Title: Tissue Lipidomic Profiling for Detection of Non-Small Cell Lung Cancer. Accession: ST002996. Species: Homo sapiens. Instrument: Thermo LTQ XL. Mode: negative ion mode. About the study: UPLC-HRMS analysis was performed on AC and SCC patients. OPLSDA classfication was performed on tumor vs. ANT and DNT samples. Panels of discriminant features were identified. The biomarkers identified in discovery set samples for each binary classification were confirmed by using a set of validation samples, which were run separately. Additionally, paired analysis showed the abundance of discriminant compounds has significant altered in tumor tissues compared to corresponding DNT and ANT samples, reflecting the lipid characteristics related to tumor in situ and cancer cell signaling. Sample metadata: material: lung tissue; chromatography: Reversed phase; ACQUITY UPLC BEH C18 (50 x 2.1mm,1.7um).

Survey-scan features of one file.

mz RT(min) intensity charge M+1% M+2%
765.5178 5.50 7.1e4 - - -
189.0297 5.50 6.6e4 - - -
214.8459 5.50 5.0e4 - - -
112.0107 5.50 4.8e4 - - -
198.0666 5.50 4.8e4 - - -
293.0685 5.52 8.1e4 - - -
130.0214 5.52 7.6e4 - - -
177.0396 5.52 5.9e4 - - -
922.3846 5.55 2.4e5 - - -
189.0073 5.55 7.6e4 - - -
893.5549 5.55 7.4e4 - - -
367.2644 5.55 7.1e4 - - -
202.0251 5.55 7.0e4 - - -
209.0660 5.55 6.9e4 - - -
173.0810 5.55 6.4e4 - - -
113.0230 5.55 5.9e4 - - -
191.0454 5.55 5.7e4 - - -
250.1446 5.55 5.5e4 - - -
125.0231 5.55 4.8e4 - - -
919.5191 5.57 3.9e5 - - -
917.3841 5.57 1.8e5 1 45 87
229.0249 5.57 9.3e4 - - -
843.5207 5.57 8.7e4 - - -
179.0552 5.57 6.9e4 - - -
886.4312 5.57 6.5e4 - - -
208.0621 5.57 6.0e4 - - -
920.3848 5.59 2.5e5 - - -
764.5144 5.59 2.1e5 - - -
221.0463 5.59 1.1e5 - - -
147.0553 5.59 6.4e4 - - -
215.9932 5.59 6.4e4 - - -
177.0185 5.59 5.5e4 - - -
240.9264 5.59 5.3e4 - - -
788.5483 5.61 5.0e5 1 44 20
923.3851 5.61 3.7e5 1 38 49
921.3843 5.61 3.0e5 - - -
845.4283 5.61 3.0e5 1 56 -
935.5691 5.61 1.5e5 - - -
163.9072 5.61 1.5e5 - - -
813.4899 5.61 8.6e4 - - -
854.5322 5.61 7.5e4 - - -
186.3773 5.61 6.1e4 - - -
920.5228 5.63 2.0e5 1 42 -
834.5660 5.63 1.3e5 1 56 -
215.8372 5.63 1.2e5 - - -
217.8353 5.63 8.0e4 - - -
178.9767 5.63 7.1e4 - - -
746.4373 5.63 6.8e4 - - -
182.0086 5.63 6.6e4 - - -
193.0510 5.63 6.5e4 - - -
163.9979 5.63 6.3e4 - - -
164.0456 5.63 5.1e4 - - -
131.0350 5.65 1.6e5 - - -
918.5493 5.65 6.2e4 - - -
207.0406 5.65 6.0e4 - - -
648.9147 5.65 5.7e4 - - -
184.0619 5.65 5.6e4 - - -
724.9113 5.65 5.0e4 - - -
166.0136 5.65 5.0e4 - - -
808.5514 5.67 3.3e5 1 43 -
191.0095 5.67 8.9e4 - - -
196.0509 5.67 6.0e4 - - -
159.0553 5.67 5.6e4 - - -
870.5411 5.67 5.2e4 - - -
293.0684 5.67 5.1e4 - - -
191.0353 5.67 4.8e4 - - -
132.0555 5.70 1.1e5 - - -
936.5726 5.70 9.7e4 1 58 -
197.0659 5.70 9.2e4 - - -
118.0397 5.70 8.7e4 - - -
812.5204 5.70 7.8e4 - - -
873.4156 5.70 6.4e4 - - -
289.0727 5.70 6.0e4 - - -
922.6127 5.70 5.9e4 - - -
158.9775 5.70 4.8e4 - - -
1175.7780 5.72 3.5e5 1 89 39
949.4003 5.72 2.9e5 1 44 -
947.4006 5.72 2.0e5 1 77 -
871.4457 5.72 1.9e5 1 56 -
946.4006 5.72 1.8e5 - - -
814.5631 5.72 1.6e5 - - -
945.3998 5.72 1.2e5 - - -
741.5213 5.72 7.6e4 - - -
183.0751 5.72 7.4e4 - - -
944.4034 5.72 6.7e4 - - -
168.0558 5.72 6.7e4 - - -
183.0666 5.72 6.5e4 - - -
206.0464 5.72 6.4e4 - - -
156.0303 5.72 6.3e4 - - -
170.0460 5.72 6.0e4 - - -
211.0619 5.72 5.9e4 - - -
838.5365 5.72 5.6e4 - - -
930.5946 5.72 5.1e4 - - -
945.5349 5.74 2.4e5 1 74 28
130.0398 5.74 2.1e5 - - -
847.4375 5.74 7.3e4 - - -
225.0123 5.74 5.7e4 - - -
179.0352 5.74 5.5e4 - - -
232.9878 5.74 5.4e4 - - -
225.0611 5.74 5.3e4 - - -
132.0191 5.76 5.3e5 - - -
318.7374 5.76 5.1e5 - - -
255.8437 5.76 2.2e5 - - -
902.5936 5.76 1.9e5 1 59 -
109.0393 5.76 1.7e5 - - -
228.7982 5.76 1.6e5 - - -
144.0555 5.76 1.5e5 - - -
249.9779 5.76 1.2e5 - - -
1090.6353 5.76 1.2e5 - - -
961.5843 5.76 1.0e5 1 59 -
165.9050 5.76 1.0e5 - - -
257.8419 5.76 1.0e5 - - -
839.5089 5.76 9.3e4 - - -
176.0456 5.76 8.1e4 - - -
235.9258 5.76 7.5e4 - - -
239.0573 5.76 7.3e4 - - -
162.0663 5.76 7.3e4 - - -
771.5798 5.76 6.0e4 - - -
199.0253 5.76 5.7e4 - - -
110.0234 5.76 4.9e4 - - -
194.0351 5.78 6.2e4 - - -
952.4083 5.78 5.5e4 - - -
118.0285 5.78 5.4e4 - - -
836.5819 5.80 3.3e5 1 55 -
636.3864 5.80 9.7e4 - - -
192.0304 5.80 5.5e4 - - -
149.9934 5.80 5.4e4 - - -
191.1069 5.82 9.9e4 - - -
210.0414 5.82 7.5e4 - - -
189.0408 5.82 6.1e4 - - -
208.0624 5.82 5.4e4 - - -
118.9912 5.85 1.3e5 - - -
166.0136 5.85 5.5e4 - - -
136.0391 5.85 5.5e4 - - -
544.4501 5.87 4.7e5 1 30 -
207.0504 5.87 1.4e5 - - -
235.0623 5.87 1.4e5 - - -
820.5201 5.89 1.9e5 - - -
122.0346 5.89 1.5e5 - - -
849.5665 5.89 1.4e5 - - -
806.4969 5.89 8.6e4 - - -
1068.6694 5.91 3.4e5 1 63 -
794.5565 5.91 1.8e5 - - -
691.5129 5.91 1.4e5 - - -
773.6097 5.92 5.4e5 - - -
766.5035 5.92 2.1e5 - - -
818.5170 5.92 2.0e5 - - -
771.5932 5.92 1.9e5 - - -
773.6301 5.92 1.8e5 - - -
192.8811 5.92 8.1e4 - - -
810.5666 5.94 2.3e5 1 61 -
794.5052 5.94 2.3e5 - - -
146.0236 5.94 2.0e5 - - -
792.5204 5.94 1.5e5 - - -
187.1437 5.94 8.1e4 - - -
764.5572 5.96 3.5e5 - - -
791.5933 5.96 2.4e5 1 58 -
751.5722 5.96 2.3e5 - - -
183.0751 5.96 6.3e4 - - -
737.5380 5.99 3.5e5 1 39 -
690.5085 5.99 3.3e5 - - -
186.8930 5.99 1.9e5 - - -
767.5118 5.99 1.2e5 - - -
707.4868 6.01 4.7e5 1 46 -
887.5571 6.01 3.5e5 - - -
819.5193 6.01 3.2e5 - - -
186.8811 6.01 9.6e4 - - -
897.5503 6.03 1.8e5 - - -
130.0497 6.03 6.4e4 - - -
534.4890 6.05 2.8e5 - - -
193.3850 6.05 2.2e5 - - -
820.5733 6.05 1.7e5 - - -
662.4026 6.05 1.7e5 - - -
747.4481 6.05 1.7e5 - - -
193.6358 6.05 1.0e5 - - -
774.1118 6.05 9.1e4 - - -
242.1758 6.05 7.4e4 - - -
765.5255 6.07 3.2e5 - - -
830.5728 6.07 2.4e5 - - -
158.9744 6.07 2.0e5 - - -
112.9823 6.07 1.6e5 - - -
774.4762 6.07 1.5e5 - - -
760.5580 6.07 1.2e5 - - -
179.0351 6.07 7.6e4 - - -
766.5402 6.09 3.8e5 1 59 -
619.5063 6.09 1.4e5 - - -
206.6417 6.09 9.3e4 - - -
877.5825 6.09 7.3e4 - - -
894.5476 6.11 3.3e5 1 60 -
768.5187 6.11 1.4e5 - - -
265.1480 6.11 7.5e4 - - -
175.0606 6.11 6.4e4 - - -
826.4796 6.14 2.4e5 1 50 -
185.0459 6.14 1.4e5 - - -
145.0396 6.14 9.5e4 - - -
695.4657 6.14 7.0e4 - - -
773.5752 6.16 3.1e5 - - -
816.5298 6.16 1.5e5 - - -
169.0510 6.16 1.4e5 - - -
723.4965 6.18 4.2e5 1 36 -
847.5338 6.18 3.6e5 1 52 -
716.5251 6.18 2.2e5 - - -
235.0625 6.18 2.1e5 - - -
122.0347 6.18 1.6e5 - - -
160.0505 6.18 1.6e5 - - -
791.4887 6.18 1.5e5 1 51 -
928.5916 6.18 1.5e5 - - -
134.0346 6.18 1.4e5 - - -
944.5890 6.18 1.2e5 1 73 -
459.0599 6.18 1.2e5 - - -
685.4822 6.18 1.1e5 - - -
193.0345 6.18 1.1e5 - - -
674.5148 6.18 1.1e5 - - -
339.1999 6.18 7.7e4 - - -
192.0305 6.18 7.6e4 - - -
783.5202 6.20 3.4e5 - - -
146.0348 6.20 3.3e5 - - -
902.5777 6.20 1.5e5 - - -
200.0457 6.20 7.8e4 - - -
765.5786 6.20 7.3e4 - - -
157.0396 6.20 7.2e4 - - -
199.0253 6.20 5.4e4 - - -
194.1377 6.20 4.9e4 - - -
170.0350 6.22 2.6e5 - - -
142.0398 6.22 2.0e5 - - -
167.0353 6.22 1.9e5 - - -
143.0351 6.22 1.9e5 - - -
371.1366 6.22 1.8e5 - - -
172.0507 6.22 1.5e5 - - -
908.6217 6.22 1.4e5 - - -
225.0124 6.22 1.3e5 - - -
183.0666 6.22 1.0e5 - - -
174.0299 6.22 8.9e4 - - -
106.0397 6.22 8.7e4 - - -
621.4838 6.22 8.3e4 - - -
289.0555 6.22 7.6e4 - - -
185.0348 6.22 7.2e4 - - -
116.0339 6.22 6.4e4 - - -
211.0255 6.22 6.4e4 - - -
226.8007 6.22 5.6e4 - - -
119.0237 6.24 4.1e5 - - -
792.5540 6.24 1.0e5 - - -
178.9767 6.24 1.0e5 - - -
222.0416 6.24 1.0e5 - - -
207.0670 6.24 7.4e4 - - -
120.0554 6.24 6.8e4 - - -
139.0137 6.24 5.7e4 - - -
214.0616 6.24 5.6e4 - - -
834.5672 6.26 4.2e5 1 48 -
158.0349 6.26 2.9e5 - - -
671.4668 6.26 1.3e5 - - -
149.0345 6.26 1.0e5 - - -
182.0462 6.26 9.6e4 - - -
275.0400 6.26 9.3e4 - - -
156.0556 6.26 8.7e4 - - -
776.4843 6.26 8.0e4 - - -
101.0627 6.26 5.6e4 - - -
101.0613 6.26 5.3e4 - - -
173.0460 6.29 1.9e5 - - -
133.0395 6.29 1.4e5 - - -
113.9876 6.29 1.3e5 - - -
239.0282 6.29 1.1e5 - - -
193.0510 6.29 9.4e4 - - -
139.0058 6.29 9.3e4 - - -
137.0344 6.29 8.6e4 - - -
249.9779 6.29 7.6e4 - - -
195.0668 6.29 7.1e4 - - -
220.0624 6.29 6.4e4 - - -
170.0461 6.29 6.0e4 - - -
198.0300 6.29 5.9e4 - - -
180.0300 6.29 5.7e4 - - -
226.0365 6.29 5.6e4 - - -
157.0509 6.31 2.3e5 - - -
249.0784 6.31 1.1e5 - - -
177.0296 6.31 8.6e4 - - -
197.0659 6.31 8.5e4 - - -
195.0305 6.31 8.5e4 - - -
108.0189 6.31 8.0e4 - - -
532.9255 6.31 7.8e4 - - -
210.0303 6.31 6.9e4 - - -
341.1257 6.31 6.2e4 - - -
259.0448 6.31 5.8e4 - - -
129.0544 6.31 5.6e4 - - -
247.0623 6.31 4.8e4 - - -
137.0232 6.33 2.6e5 - - -
207.0305 6.33 1.0e5 - - -
126.0183 6.33 6.3e4 - - -
182.0086 6.33 5.4e4 - - -
133.0129 6.35 3.6e5 - - -
131.0351 6.35 1.8e5 - - -
184.0508 6.35 1.4e5 - - -
189.0409 6.35 8.5e4 - - -
159.0660 6.35 8.1e4 - - -
248.0287 6.35 7.4e4 - - -
152.0342 6.35 7.1e4 - - -
176.0456 6.35 6.9e4 - - -
174.0664 6.35 6.4e4 - - -
134.0452 6.35 6.3e4 - - -
787.5211 6.35 6.2e4 - - -
846.5888 6.37 2.5e5 1 61 -
135.0187 6.37 1.6e5 - - -
606.5103 6.37 9.7e4 - - -
225.0412 6.37 8.1e4 - - -
188.0457 6.37 7.7e4 - - -
265.0736 6.37 6.8e4 - - -
123.0187 6.37 6.6e4 - - -
212.0460 6.37 6.6e4 - - -
196.0508 6.37 6.2e4 - - -
191.1069 6.37 6.1e4 - - -
234.0664 6.37 5.6e4 - - -
792.5302 6.39 3.1e5 1 53 48
819.5516 6.39 2.3e5 1 57 -
832.5724 6.39 9.2e4 - - -
217.0154 6.39 9.1e4 - - -
159.0190 6.39 7.9e4 - - -
173.0347 6.39 7.7e4 - - -
205.0347 6.39 6.9e4 - - -
262.0737 6.39 6.1e4 - - -
201.0411 6.39 5.5e4 - - -
659.5140 6.41 4.7e5 1 43 -
200.6418 6.41 1.9e5 - - -
803.5003 6.41 1.6e5 - - -
206.9720 6.41 1.3e5 - - -
223.0620 6.41 1.1e5 - - -
200.8926 6.41 8.7e4 - - -
674.4969 6.41 8.6e4 - - -
162.0298 6.41 8.6e4 - - -
624.4816 6.41 5.9e4 - - -
208.6339 6.41 5.0e4 - - -
132.0190 6.44 3.9e5 - - -
802.4622 6.44 2.0e5 - - -
155.0352 6.44 1.9e5 - - -
159.0301 6.44 1.4e5 - - -
147.0290 6.44 9.8e4 - - -
166.0401 6.44 8.1e4 - - -
175.0251 6.44 5.6e4 - - -
802.6413 6.46 3.8e5 - - -
134.0347 6.46 2.2e5 - - -
242.1758 6.46 5.4e4 - - -
744.5646 6.48 5.3e5 - - -
181.0510 6.48 1.4e5 - - -
556.4938 6.48 8.2e4 - - -
218.0463 6.48 7.6e4 - - -
746.5662 6.48 7.5e4 - - -
813.5526 6.48 7.4e4 - - -
186.0664 6.48 6.2e4 - - -
212.0569 6.48 5.8e4 - - -
183.0751 6.48 5.1e4 - - -
762.5385 6.50 2.6e5 - - -
764.5498 6.50 1.8e5 - - -
896.5653 6.50 1.8e5 - - -
708.4974 6.50 1.0e5 - - -
208.0258 6.50 7.2e4 - - -
191.0454 6.50 6.8e4 - - -
184.0617 6.50 5.6e4 - - -
158.0812 6.50 5.0e4 - - -
725.5136 6.52 2.3e5 1 57 -
787.5503 6.52 2.0e5 - - -
873.5526 6.52 1.2e5 - - -
143.0239 6.52 1.2e5 - - -
802.4967 6.52 1.1e5 - - -
662.4773 6.52 6.5e4 - - -
144.0655 6.52 6.0e4 - - -
745.5655 6.54 2.3e5 - - -
768.5548 6.54 2.1e5 - - -
781.5387 6.54 8.9e4 - - -
818.5474 6.54 8.7e4 - - -
139.0137 6.54 7.9e4 - - -
160.0141 6.54 7.6e4 - - -
183.0666 6.54 7.2e4 - - -
191.0354 6.54 6.2e4 - - -
207.1457 6.54 5.2e4 - - -
845.5637 6.56 1.1e5 - - -
903.5817 6.62 5.4e5 1 47 -
163.9072 6.62 8.2e4 - - -
532.9246 6.62 7.3e4 - - -
689.5599 6.63 2.0e5 1 42 -
221.3894 6.63 1.8e5 - - -
221.6401 6.63 1.1e5 - - -
136.8618 6.63 9.1e4 - - -
953.5393 6.63 8.7e4 - - -
180.3771 6.63 6.1e4 - - -
179.0553 6.65 7.5e4 - - -
118.0033 6.67 2.4e5 - - -
862.5948 6.67 2.0e5 1 52 -
117.0192 6.67 1.1e5 - - -
222.0415 6.67 8.4e4 - - -
865.5636 6.69 1.2e5 - - -
769.5573 6.69 1.0e5 - - -
1063.6222 6.69 8.4e4 - - -
172.0143 6.69 5.6e4 - - -
585.4854 6.71 1.9e5 - - -
734.5343 6.71 1.4e5 - - -
229.0251 6.71 1.2e5 - - -
558.4658 6.71 1.1e5 - - -
163.0139 6.71 7.6e4 - - -
156.0303 6.71 7.1e4 - - -
688.4923 6.75 4.4e5 1 41 -
636.4822 6.75 1.8e5 - - -
600.5210 6.75 1.3e5 - - -
